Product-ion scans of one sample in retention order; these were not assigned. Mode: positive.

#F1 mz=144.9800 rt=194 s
62.929 23
103.956 11
121.966 100

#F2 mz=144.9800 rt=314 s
62.929 20
103.955 10
121.966 100
144.982 3

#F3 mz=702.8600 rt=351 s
90.977 54
91.913 2
158.964 60
226.951 100
226.973 4
362.927 9
363.161 2

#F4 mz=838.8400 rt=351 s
90.977 41
125.977 5
158.964 57
163.087 5
226.952 100
362.925 29
430.911 9

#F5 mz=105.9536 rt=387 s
56.965 7
64.928 100
78.997 4
97.008 29

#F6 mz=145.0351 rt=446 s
62.929 8
84.960 26
97.008 8
102.970 5
103.955 3
121.966 37
122.019 100

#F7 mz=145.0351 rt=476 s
62.929 7
84.960 23
97.007 5
104.008 4
121.966 29
122.019 100
126.955 4

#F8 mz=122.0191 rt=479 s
60.987 1
62.929 11
72.937 14
78.997 5
79.054 1
80.945 2
84.959 5
90.948 6
95.049 1
97.008 24
99.003 4
103.955 1
104.009 1
107.073 1
113.964 1
116.966 5
122.019 100

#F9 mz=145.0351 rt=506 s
62.929 6
84.960 22
97.008 6
102.970 5
103.956 2
121.966 24
122.019 100

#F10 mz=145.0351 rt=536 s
62.929 6
84.960 26
97.007 8
102.970 2
121.966 25
122.019 100
126.955 2

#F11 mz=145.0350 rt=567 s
62.929 4
84.960 21
97.008 7
102.970 2
103.955 3
121.966 25
122.019 100

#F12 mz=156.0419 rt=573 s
72.937 85
73.938 12
74.097 16
74.938 10
90.948 45
92.948 3
108.959 2
113.964 100
114.966 16
115.964 24
130.063 14
131.974 39
132.958 4
132.976 9
133.974 10
150.967 2
156.042 77

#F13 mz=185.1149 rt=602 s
73.955 5
79.017 5
84.960 43
97.926 6
102.970 7
120.965 10
175.149 6
185.115 100

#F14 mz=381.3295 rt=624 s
129.047 13
145.043 12
193.003 6
381.329 100

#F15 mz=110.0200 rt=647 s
70.076 2
72.937 3
77.999 15
87.004 100
96.009 7

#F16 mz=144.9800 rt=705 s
62.929 21
103.956 10
120.965 3
121.966 100
144.982 3

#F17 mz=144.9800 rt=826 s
62.929 22
103.955 18
121.966 100
144.982 2

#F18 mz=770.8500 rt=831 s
61.069 2
90.976 48
91.913 5
93.060 3
158.964 50
226.951 100
362.926 11
430.913 5
691.773 3

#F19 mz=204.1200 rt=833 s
72.937 7
90.977 5
112.966 8
113.963 100
122.071 7
131.974 30
146.072 4
154.991 4
163.097 7
187.098 6

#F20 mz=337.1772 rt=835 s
79.095 5
86.866 4
149.071 53
213.113 19
218.868 100
219.869 10
230.869 6
236.878 12
258.863 25
276.873 24
308.898 13
337.174 6

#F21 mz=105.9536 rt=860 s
56.965 5
64.928 100
78.997 3
97.008 12

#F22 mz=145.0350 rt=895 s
62.929 14
84.960 23
97.008 9
102.970 3
103.956 5
121.966 47
122.019 100
126.955 5

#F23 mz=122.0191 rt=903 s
55.935 3
60.987 2
62.929 14
64.055 1
67.958 1
71.929 1
72.937 27
78.997 5
79.054 1
80.940 1
80.945 4
84.960 4
90.948 14
95.049 1
97.007 25
99.003 6
99.948 1
104.009 3
107.073 1
108.958 1
113.963 3
116.966 11
122.019 100

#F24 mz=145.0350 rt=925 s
62.929 7
84.960 31
97.007 8
102.970 5
104.009 2
121.966 36
122.019 100
126.955 6

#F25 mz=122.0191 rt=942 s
55.935 1
60.987 2
62.929 12
72.937 18
78.997 6
79.055 1
80.945 3
84.955 1
84.960 5
88.023 1
90.948 7
93.070 1
95.049 1
97.007 25
98.955 1
99.003 4
99.948 1
102.971 1
103.955 1
104.008 2
107.073 1
113.964 1
116.966 7
120.023 1
122.019 100

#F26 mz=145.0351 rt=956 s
62.929 6
84.960 22
97.007 7
121.966 27
122.019 100
126.955 4

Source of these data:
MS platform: Q Exactive
This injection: run type: blank; method: C18 reverse phase, positive mode, Q Exactive
Dataset: ONR Primary - Stool
Accession: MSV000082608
